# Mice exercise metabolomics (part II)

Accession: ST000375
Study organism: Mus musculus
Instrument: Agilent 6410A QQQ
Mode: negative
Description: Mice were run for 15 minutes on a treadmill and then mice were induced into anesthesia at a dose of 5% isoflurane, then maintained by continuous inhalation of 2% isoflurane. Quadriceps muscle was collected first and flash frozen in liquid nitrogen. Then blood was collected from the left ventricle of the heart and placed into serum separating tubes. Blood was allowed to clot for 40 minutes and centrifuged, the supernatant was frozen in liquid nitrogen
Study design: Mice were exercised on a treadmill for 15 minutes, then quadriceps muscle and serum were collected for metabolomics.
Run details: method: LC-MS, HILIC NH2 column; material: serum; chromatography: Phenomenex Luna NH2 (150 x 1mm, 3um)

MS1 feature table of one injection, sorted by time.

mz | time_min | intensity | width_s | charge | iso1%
121.031 | 3.34 | 1.2e3 | 107 | - | -
353.342 | 3.34 | 8.5e2 | 9 | - | -
316.065 | 3.34 | 8.0e2 | 15 | - | -
339.327 | 3.38 | 2.2e3 | 10 | 1 | 24
349.016 | 3.38 | 1.4e3 | 7 | - | -
428.132 | 3.38 | 1.1e3 | 9 | - | -
271.155 | 3.38 | 9.1e2 | 22 | - | -
344.980 | 3.39 | 8.8e2 | 17 | - | -
211.064 | 3.41 | 9.5e2 | 10 | - | -
271.159 | 3.41 | 8.7e2 | 21 | - | -
257.927 | 3.41 | 6.7e2 | 13 | - | -
131.030 | 3.41 | 6.5e2 | 24 | - | -
177.041 | 3.43 | 9.5e2 | 39 | - | -
694.950 | 3.43 | 9.0e2 | 13 | - | -
288.908 | 3.43 | 8.7e2 | 25 | - | -
194.988 | 3.43 | 8.4e2 | 20 | - | -
129.092 | 3.44 | 1.2e3 | 108 | - | -
225.077 | 3.46 | 8.7e2 | 13 | - | -
329.091 | 3.46 | 7.8e2 | 28 | - | -
325.311 | 3.48 | 6.6e2 | 6 | - | -
325.021 | 3.51 | 9.6e2 | 30 | - | -
430.130 | 3.51 | 8.6e2 | 10 | - | -
179.056 | 3.51 | 7.9e2 | 44 | - | -
230.987 | 3.56 | 1.8e3 | 132 | - | -
215.034 | 3.56 | 1.3e3 | 22 | - | -
339.033 | 3.58 | 7.2e2 | 38 | - | -
297.279 | 3.59 | 1.8e3 | 10 | - | -
149.046 | 3.59 | 8.2e2 | 14 | - | -
967.998 | 3.59 | 7.5e2 | 37 | - | -
345.090 | 3.61 | 1.0e3 | 60 | - | -
269.247 | 3.61 | 1.0e3 | 7 | - | -
135.049 | 3.63 | 1.2e3 | 25 | - | -
234.005 | 3.63 | 7.5e2 | 38 | - | -
131.034 | 3.63 | 7.5e2 | 45 | - | -
494.973 | 3.64 | 9.5e2 | 11 | - | -
215.033 | 3.68 | 1.3e3 | 25 | - | -
149.045 | 3.68 | 1.0e3 | 56 | - | -
365.266 | 3.68 | 7.8e2 | 12 | - | -
319.242 | 3.69 | 1.2e3 | 9 | - | -
247.183 | 3.69 | 1.0e3 | 9 | - | -
180.990 | 3.73 | 1.6e3 | 61 | - | -
120.039 | 3.74 | 1.1e3 | 38 | - | -
392.020 | 3.76 | 9.5e2 | 52 | - | -
71.015 | 3.76 | 6.9e2 | 27 | - | -
281.249 | 3.78 | 1.7e3 | 14 | - | -
143.036 | 3.78 | 6.7e2 | 31 | - | -
426.130 | 3.79 | 1.7e3 | 38 | - | -
330.080 | 3.79 | 7.8e2 | 28 | - | -
235.064 | 3.81 | 8.0e2 | 21 | - | -
465.102 | 3.81 | 7.0e2 | 44 | - | -
325.021 | 3.81 | 6.8e2 | 8 | - | -
191.056 | 3.83 | 1.4e3 | 43 | - | -
135.971 | 3.83 | 8.0e2 | 90 | - | -
171.103 | 3.83 | 7.5e2 | 19 | - | -
211.069 | 3.84 | 1.1e3 | 25 | - | -
430.125 | 3.84 | 1.1e3 | 6 | - | -
350.016 | 3.84 | 7.1e2 | 8 | - | -
262.065 | 3.84 | 6.8e2 | 15 | - | -
314.043 | 3.86 | 1.6e3 | 60 | - | -
286.104 | 3.86 | 6.7e2 | 12 | - | -
315.040 | 3.88 | 7.8e2 | 15 | - | -
442.143 | 3.89 | 1.1e3 | 50 | - | -
349.017 | 3.91 | 1.9e3 | 46 | 1 | 31
211.067 | 3.91 | 9.8e2 | 43 | - | -
494.970 | 3.94 | 9.7e2 | 99 | - | -
256.382 | 3.94 | 8.4e2 | 9 | - | -
144.065 | 3.94 | 6.5e2 | 35 | - | -
210.071 | 3.96 | 1.7e3 | 49 | - | -
215.032 | 3.96 | 1.3e3 | 24 | - | -
185.154 | 3.96 | 6.5e2 | 36 | - | -
149.043 | 3.98 | 8.5e2 | 7 | - | -
444.143 | 3.99 | 9.0e2 | 53 | - | -
351.016 | 3.99 | 7.8e2 | 32 | - | -
315.040 | 4.03 | 9.1e2 | 11 | - | -
437.109 | 4.03 | 6.8e2 | 36 | - | -
113.025 | 4.03 | 6.7e2 | 48 | - | -
217.043 | 4.04 | 8.4e2 | 11 | - | -
479.116 | 4.04 | 6.8e2 | 14 | - | -
115.039 | 4.06 | 7.7e2 | 9 | - | -
297.245 | 4.08 | 1.4e3 | 15 | - | -
276.047 | 4.08 | 7.6e2 | 15 | - | -
271.085 | 4.09 | 1.2e3 | 61 | - | -
280.983 | 4.09 | 1.2e3 | 47 | - | -
209.933 | 4.09 | 8.3e2 | 15 | - | -
390.021 | 4.11 | 1.2e3 | 63 | - | -
417.073 | 4.13 | 1.3e3 | 249 | - | -
177.042 | 4.13 | 1.3e3 | 40 | - | -
162.839 | 4.13 | 9.8e2 | 80 | - | -
262.063 | 4.13 | 6.7e2 | 22 | - | -
293.178 | 4.14 | 7.7e2 | 20 | - | -
316.064 | 4.14 | 6.7e2 | 11 | - | -
194.987 | 4.16 | 9.4e2 | 16 | - | -
1033.986 | 4.16 | 7.0e2 | 38 | - | -
365.030 | 4.16 | 6.6e2 | 10 | - | -
330.976 | 4.18 | 1.1e3 | 43 | - | -
330.084 | 4.18 | 7.2e2 | 18 | - | -
271.156 | 4.19 | 9.0e2 | 29 | - | -
288.907 | 4.21 | 9.3e2 | 11 | - | -
171.102 | 4.21 | 7.3e2 | 16 | - | -
234.005 | 4.23 | 9.0e2 | 16 | - | -
594.966 | 4.26 | 6.7e2 | 9 | - | -
271.088 | 4.28 | 1.0e3 | 23 | - | -
210.070 | 4.28 | 9.6e2 | 17 | - | -
286.100 | 4.28 | 8.1e2 | 11 | - | -
365.035 | 4.28 | 7.3e2 | 19 | - | -
326.027 | 4.29 | 6.6e2 | 20 | - | -
286.104 | 4.31 | 8.4e2 | 18 | - | -
160.842 | 4.33 | 1.1e3 | 23 | - | -
316.059 | 4.33 | 7.5e2 | 5 | - | -
288.909 | 4.34 | 1.2e3 | 23 | - | -
380.979 | 4.34 | 9.6e2 | 13 | - | -
257.926 | 4.36 | 1.1e3 | 35 | - | -
331.920 | 4.36 | 7.1e2 | 27 | - | -
345.088 | 4.38 | 1.4e3 | 53 | - | -
314.905 | 4.38 | 1.2e3 | 55 | - | -
250.039 | 4.39 | 7.8e2 | 26 | - | -
130.993 | 4.41 | 1.7e3 | 120 | - | -
313.907 | 4.41 | 6.8e2 | 13 | - | -
352.857 | 4.41 | 6.6e2 | 16 | - | -
334.149 | 4.43 | 6.5e2 | 17 | - | -
380.973 | 4.44 | 8.6e2 | 36 | - | -
313.911 | 4.44 | 8.1e2 | 10 | - | -
325.023 | 4.49 | 1.1e3 | 8 | - | -
233.924 | 4.49 | 8.3e2 | 40 | - | -
213.185 | 4.51 | 7.9e2 | 9 | - | -
195.032 | 4.51 | 7.2e2 | 9 | - | -
330.973 | 4.53 | 1.2e3 | 34 | - | -
271.085 | 4.53 | 1.1e3 | 37 | - | -
331.105 | 4.54 | 7.1e2 | 11 | - | -
326.028 | 4.54 | 6.8e2 | 19 | - | -
194.985 | 4.58 | 7.8e2 | 15 | - | -
271.158 | 4.59 | 1.1e3 | 29 | - | -
250.039 | 4.59 | 9.0e2 | 19 | - | -
316.064 | 4.59 | 7.4e2 | 24 | - | -
275.108 | 4.59 | 6.7e2 | 5 | - | -
417.075 | 4.61 | 1.1e3 | 15 | - | -
311.200 | 4.61 | 8.9e2 | 9 | - | -
190.015 | 4.61 | 6.7e2 | 40 | - | -
146.025 | 4.61 | 6.7e2 | 33 | - | -
180.993 | 4.63 | 1.2e3 | 9 | - | -
211.064 | 4.66 | 7.6e2 | 33 | - | -
330.920 | 4.68 | 2.1e3 | 18 | 1 | 33
177.044 | 4.68 | 1.0e3 | 16 | - | -
225.080 | 4.68 | 7.9e2 | 52 | - | -
194.988 | 4.69 | 6.8e2 | 5 | - | -
297.182 | 4.71 | 1.2e3 | 11 | - | -
330.978 | 4.71 | 1.2e3 | 14 | - | -
129.092 | 4.73 | 1.2e3 | 23 | - | -
200.174 | 4.73 | 7.3e2 | 16 | - | -
288.911 | 4.74 | 1.5e3 | 45 | - | -
544.966 | 4.74 | 1.1e3 | 83 | - | -
241.218 | 4.74 | 8.1e2 | 25 | - | -
336.899 | 4.76 | 1.1e3 | 49 | - | -
259.921 | 4.76 | 7.2e2 | 60 | - | -
209.934 | 4.78 | 1.3e3 | 50 | - | -
325.019 | 4.78 | 1.3e3 | 39 | - | -
276.049 | 4.78 | 7.6e2 | 24 | - | -
286.106 | 4.78 | 7.0e2 | 16 | - | -
285.184 | 4.79 | 1.0e3 | 16 | - | -
330.082 | 4.79 | 9.3e2 | 51 | - | -
265.148 | 4.79 | 7.4e2 | 54 | - | -
241.215 | 4.81 | 9.6e2 | 8 | - | -
327.018 | 4.81 | 6.6e2 | 7 | - | -
154.947 | 4.83 | 2.2e3 | 219 | - | -
195.034 | 4.83 | 7.7e2 | 6 | - | -
316.060 | 4.83 | 7.3e2 | 9 | - | -
339.034 | 4.84 | 1.1e3 | 43 | - | -
694.956 | 4.84 | 9.4e2 | 90 | - | -
234.004 | 4.88 | 6.9e2 | 66 | - | -
234.923 | 4.89 | 9.9e2 | 44 | - | -
968.002 | 4.91 | 1.0e3 | 35 | - | -
365.031 | 4.91 | 9.7e2 | 54 | - | -
329.092 | 4.91 | 8.8e2 | 22 | - | -
185.156 | 4.91 | 8.4e2 | 39 | - | -
855.976 | 4.91 | 8.1e2 | 56 | - | -
263.055 | 4.93 | 2.0e3 | 129 | - | -
136.891 | 4.94 | 9.9e2 | 42 | - | -
794.949 | 4.94 | 8.6e2 | 27 | - | -
331.103 | 4.94 | 7.1e2 | 17 | - | -
644.960 | 4.96 | 9.9e2 | 116 | - | -
311.913 | 4.96 | 7.6e2 | 44 | - | -
277.056 | 4.96 | 6.5e2 | 21 | - | -
330.976 | 4.98 | 1.1e3 | 15 | - | -
316.066 | 4.99 | 8.4e2 | 31 | - | -
275.110 | 4.99 | 7.6e2 | 18 | - | -
244.989 | 4.99 | 6.7e2 | 19 | - | -
394.977 | 5.01 | 9.5e2 | 60 | - | -
160.842 | 5.03 | 9.9e2 | 43 | - | -
195.034 | 5.03 | 7.1e2 | 10 | - | -
316.063 | 5.04 | 8.1e2 | 6 | - | -
339.033 | 5.06 | 9.7e2 | 6 | - | -
162.841 | 5.08 | 9.1e2 | 19 | - | -
233.927 | 5.08 | 8.6e2 | 16 | - | -
276.934 | 5.08 | 7.4e2 | 58 | - | -
855.986 | 5.08 | 7.4e2 | 11 | - | -
339.035 | 5.09 | 1.2e3 | 121 | - | -
177.042 | 5.09 | 1.1e3 | 49 | - | -
293.178 | 5.09 | 7.7e2 | 34 | - | -
794.951 | 5.11 | 8.0e2 | 76 | - | -
313.185 | 5.13 | 1.2e3 | 10 | - | -
246.050 | 5.13 | 7.7e2 | 11 | - | -
265.152 | 5.13 | 7.3e2 | 8 | - | -
325.018 | 5.14 | 1.4e3 | 24 | - | -
227.203 | 5.14 | 1.4e3 | 59 | - | -
235.183 | 5.14 | 1.1e3 | 21 | - | -
234.929 | 5.14 | 8.1e2 | 8 | - | -
332.917 | 5.16 | 1.2e3 | 66 | - | -
444.974 | 5.16 | 7.7e2 | 11 | - | -
329.922 | 5.16 | 6.6e2 | 9 | - | -
334.147 | 5.18 | 7.0e2 | 15 | - | -
174.959 | 5.18 | 6.7e2 | 17 | - | -
194.907 | 5.19 | 1.5e3 | 57 | - | -
199.172 | 5.21 | 1.3e3 | 18 | - | -
313.180 | 5.21 | 1.0e3 | 9 | - | -
194.987 | 5.21 | 8.8e2 | 43 | - | -
262.064 | 5.21 | 7.5e2 | 25 | - | -
209.935 | 5.24 | 1.2e3 | 108 | - | -
241.218 | 5.24 | 9.2e2 | 18 | - | -
435.083 | 5.24 | 7.3e2 | 11 | - | -
138.019 | 5.26 | 8.1e2 | 19 | - | -
330.078 | 5.26 | 7.0e2 | 11 | - | -
244.984 | 5.28 | 8.1e2 | 16 | - | -
271.087 | 5.29 | 1.2e3 | 24 | - | -
265.148 | 5.29 | 1.0e3 | 27 | - | -
315.254 | 5.29 | 1.0e3 | 30 | - | -
173.958 | 5.29 | 7.3e2 | 77 | - | -
280.984 | 5.31 | 1.3e3 | 53 | - | -
190.014 | 5.31 | 7.1e2 | 14 | - | -
331.097 | 5.33 | 7.9e2 | 18 | - | -
257.926 | 5.34 | 1.0e3 | 74 | - | -
694.957 | 5.34 | 9.1e2 | 45 | - | -
365.035 | 5.34 | 7.9e2 | 6 | - | -
195.033 | 5.34 | 6.7e2 | 12 | - | -
288.910 | 5.36 | 1.6e3 | 56 | - | -
351.228 | 5.36 | 7.6e2 | 25 | - | -
297.028 | 5.36 | 7.3e2 | 33 | - | -
144.069 | 5.36 | 6.9e2 | 62 | - | -
94.925 | 5.38 | 6.5e2 | 21 | - | -
336.898 | 5.39 | 1.1e3 | 24 | - | -
244.988 | 5.39 | 7.0e2 | 9 | - | -
331.921 | 5.39 | 6.8e2 | 13 | - | -
248.043 | 5.41 | 2.0e3 | 19 | - | -
329.092 | 5.41 | 8.3e2 | 13 | - | -
326.026 | 5.41 | 7.0e2 | 8 | - | -
314.907 | 5.43 | 1.1e3 | 32 | - | -
325.019 | 5.46 | 1.1e3 | 5 | - | -
230.987 | 5.48 | 1.6e3 | 58 | - | -
271.160 | 5.48 | 1.3e3 | 60 | - | -
174.956 | 5.48 | 1.1e3 | 12 | - | -
199.168 | 5.48 | 9.6e2 | 18 | - | -
380.976 | 5.48 | 8.1e2 | 44 | - | -
135.973 | 5.49 | 1.1e3 | 9 | - | -
325.022 | 5.51 | 1.3e3 | 27 | - | -
234.923 | 5.51 | 9.4e2 | 31 | - | -
276.052 | 5.51 | 8.0e2 | 23 | - | -
241.215 | 5.51 | 7.8e2 | 10 | - | -
259.919 | 5.51 | 7.2e2 | 12 | - | -
330.081 | 5.53 | 7.7e2 | 12 | - | -
1031.979 | 5.53 | 7.3e2 | 184 | - | -
195.036 | 5.53 | 6.6e2 | 30 | - | -
274.053 | 5.54 | 1.9e3 | 207 | - | -
271.156 | 5.56 | 9.2e2 | 9 | - | -
234.926 | 5.56 | 8.5e2 | 10 | - | -
423.097 | 5.56 | 7.4e2 | 53 | - | -
136.936 | 5.58 | 9.9e2 | 66 | - | -
225.077 | 5.58 | 7.7e2 | 6 | - | -
326.029 | 5.58 | 7.5e2 | 19 | - | -
330.919 | 5.59 | 2.1e3 | 59 | - | -
244.985 | 5.59 | 6.8e2 | 18 | - | -
180.991 | 5.63 | 1.5e3 | 6 | - | -
235.182 | 5.63 | 1.1e3 | 29 | - | -
379.085 | 5.64 | 9.5e2 | 71 | - | -
417.077 | 5.68 | 1.1e3 | 8 | - | -
313.910 | 5.68 | 8.4e2 | 75 | - | -
230.989 | 5.71 | 1.2e3 | 7 | - | -
331.105 | 5.71 | 7.5e2 | 8 | - | -
356.997 | 5.71 | 6.5e2 | 17 | - | -
332.915 | 5.73 | 1.0e3 | 7 | - | -
288.069 | 5.73 | 7.2e2 | 31 | - | -
260.920 | 5.74 | 7.8e2 | 9 | - | -
276.931 | 5.74 | 6.5e2 | 18 | - | -
230.986 | 5.76 | 1.3e3 | 5 | - | -
286.103 | 5.76 | 7.5e2 | 28 | - | -
330.973 | 5.78 | 1.2e3 | 50 | - | -
347.089 | 5.78 | 7.7e2 | 16 | - | -
209.070 | 5.79 | 1.4e3 | 33 | - | -
245.043 | 5.81 | 1.4e3 | 27 | - | -
259.922 | 5.81 | 7.9e2 | 37 | - | -
162.840 | 5.83 | 1.1e3 | 113 | - | -
365.032 | 5.83 | 9.3e2 | 48 | - | -
211.063 | 5.83 | 8.6e2 | 36 | - | -
248.045 | 5.84 | 2.0e3 | 26 | - | -
250.042 | 5.84 | 9.6e2 | 71 | - | -
158.127 | 5.84 | 7.0e2 | 41 | - | -
347.093 | 5.86 | 7.8e2 | 21 | - | -
136.893 | 5.88 | 1.0e3 | 64 | - | -
494.971 | 5.88 | 1.0e3 | 109 | - | -
209.066 | 5.88 | 9.7e2 | 9 | - | -
311.912 | 5.89 | 6.5e2 | 37 | - | -
234.005 | 5.91 | 8.6e2 | 59 | - | -
356.996 | 5.91 | 7.6e2 | 68 | - | -
276.936 | 5.91 | 7.1e2 | 8 | - | -
344.980 | 5.91 | 6.9e2 | 66 | - | -
250.038 | 5.94 | 1.1e3 | 10 | - | -
271.086 | 5.94 | 1.0e3 | 43 | - | -
194.989 | 5.94 | 8.8e2 | 14 | - | -
208.070 | 5.96 | 1.7e3 | 9 | - | -
230.988 | 5.96 | 1.4e3 | 21 | - | -
345.090 | 5.96 | 1.3e3 | 121 | - | -
233.926 | 5.96 | 1.0e3 | 38 | - | -
329.921 | 5.96 | 6.9e2 | 16 | - | -
234.925 | 5.98 | 9.8e2 | 36 | - | -
225.079 | 5.98 | 7.2e2 | 45 | - | -
176.044 | 5.99 | 1.7e3 | 7 | - | -
329.096 | 5.99 | 9.2e2 | 8 | - | -
135.035 | 6.03 | 8.6e2 | 17 | - | -
329.092 | 6.03 | 7.4e2 | 9 | - | -
280.984 | 6.04 | 1.3e3 | 96 | - | -
314.907 | 6.04 | 1.2e3 | 35 | - | -
241.215 | 6.04 | 7.1e2 | 11 | - | -
332.914 | 6.08 | 1.0e3 | 6 | - | -
330.921 | 6.09 | 2.2e3 | 23 | - | -
160.843 | 6.09 | 9.9e2 | 80 | - | -
141.017 | 6.11 | 2.1e3 | 232 | - | -
135.032 | 6.13 | 8.0e2 | 12 | - | -
262.060 | 6.13 | 7.3e2 | 15 | - | -
325.020 | 6.14 | 1.4e3 | 36 | - | -
276.052 | 6.14 | 8.0e2 | 25 | - | -
594.963 | 6.19 | 9.6e2 | 177 | - | -
257.923 | 6.19 | 8.6e2 | 11 | - | -
334.150 | 6.19 | 6.6e2 | 49 | - | -
211.064 | 6.23 | 8.1e2 | 9 | - | -
332.918 | 6.24 | 1.2e3 | 85 | - | -
248.043 | 6.26 | 1.8e3 | 11 | - | -
180.991 | 6.28 | 1.4e3 | 97 | - | -
207.014 | 6.28 | 1.3e3 | 15 | - | -
230.989 | 6.28 | 1.2e3 | 14 | - | -
880.022 | 6.28 | 8.1e2 | 134 | - | -
435.081 | 6.28 | 7.2e2 | 71 | - | -
287.912 | 6.29 | 8.7e2 | 64 | - | -
330.974 | 6.31 | 1.1e3 | 18 | - | -
233.924 | 6.31 | 8.6e2 | 29 | - | -
234.922 | 6.31 | 8.5e2 | 15 | - | -
331.920 | 6.31 | 7.8e2 | 25 | - | -
174.957 | 6.31 | 6.5e2 | 58 | - | -
263.056 | 6.34 | 2.1e3 | 34 | - | -
235.182 | 6.34 | 1.3e3 | 48 | - | -
144.112 | 6.34 | 9.0e2 | 20 | - | -
330.079 | 6.34 | 8.5e2 | 6 | - | -
287.911 | 6.34 | 7.1e2 | 21 | - | -
262.060 | 6.34 | 7.1e2 | 7 | - | -
194.987 | 6.36 | 8.0e2 | 36 | - | -
329.926 | 6.36 | 6.9e2 | 31 | - | -
326.030 | 6.36 | 6.7e2 | 13 | - | -
271.085 | 6.39 | 9.2e2 | 32 | - | -
316.062 | 6.39 | 8.8e2 | 53 | - | -
211.064 | 6.39 | 7.9e2 | 14 | - | -
225.083 | 6.41 | 8.0e2 | 39 | - | -
245.042 | 6.43 | 1.1e3 | 13 | - | -
329.093 | 6.43 | 9.8e2 | 75 | - | -
177.042 | 6.44 | 1.0e3 | 56 | - | -
276.051 | 6.44 | 8.9e2 | 8 | - | -
250.040 | 6.44 | 8.1e2 | 18 | - | -
176.045 | 6.46 | 2.1e3 | 22 | - | -
230.986 | 6.48 | 1.5e3 | 20 | - | -
276.932 | 6.48 | 7.5e2 | 41 | - | -
256.239 | 6.51 | 1.3e3 | 24 | - | -
129.092 | 6.51 | 1.2e3 | 82 | - | -
345.089 | 6.51 | 1.2e3 | 21 | - | -
257.926 | 6.51 | 1.0e3 | 46 | - | -
271.160 | 6.53 | 1.1e3 | 26 | - | -
248.045 | 6.54 | 2.1e3 | 63 | - | -
330.920 | 6.54 | 2.0e3 | 16 | - | -
227.203 | 6.54 | 1.3e3 | 68 | - | -
288.068 | 6.54 | 7.0e2 | 15 | - | -
284.269 | 6.58 | 7.3e2 | 17 | - | -
494.966 | 6.58 | 6.9e2 | 14 | - | -
176.047 | 6.59 | 2.2e3 | 39 | - | -
365.030 | 6.59 | 9.7e2 | 44 | - | -
331.105 | 6.59 | 7.7e2 | 13 | - | -
250.043 | 6.63 | 7.5e2 | 7 | - | -
144.993 | 6.63 | 6.6e2 | 14 | - | -
330.975 | 6.64 | 1.3e3 | 57 | - | -
133.992 | 6.64 | 1.1e3 | 14 | - | -
331.920 | 6.64 | 7.2e2 | 16 | - | -
133.994 | 6.66 | 1.1e3 | 11 | - | -
233.926 | 6.66 | 8.6e2 | 9 | - | -
330.081 | 6.68 | 8.8e2 | 44 | - | -
135.972 | 6.68 | 8.3e2 | 73 | - | -
144.066 | 6.68 | 7.8e2 | 54 | - | -
198.954 | 6.68 | 7.4e2 | 11 | - | -
176.044 | 6.69 | 1.9e3 | 12 | - | -
235.180 | 6.69 | 1.2e3 | 14 | - | -
334.149 | 6.71 | 7.4e2 | 19 | - | -
136.937 | 6.73 | 7.0e2 | 61 | - | -
313.909 | 6.74 | 7.3e2 | 36 | - | -
194.987 | 6.76 | 7.5e2 | 19 | - | -
234.003 | 6.76 | 7.1e2 | 29 | - | -
232.997 | 6.76 | 6.5e2 | 9 | - | -
330.920 | 6.78 | 2.0e3 | 24 | 1 | 33
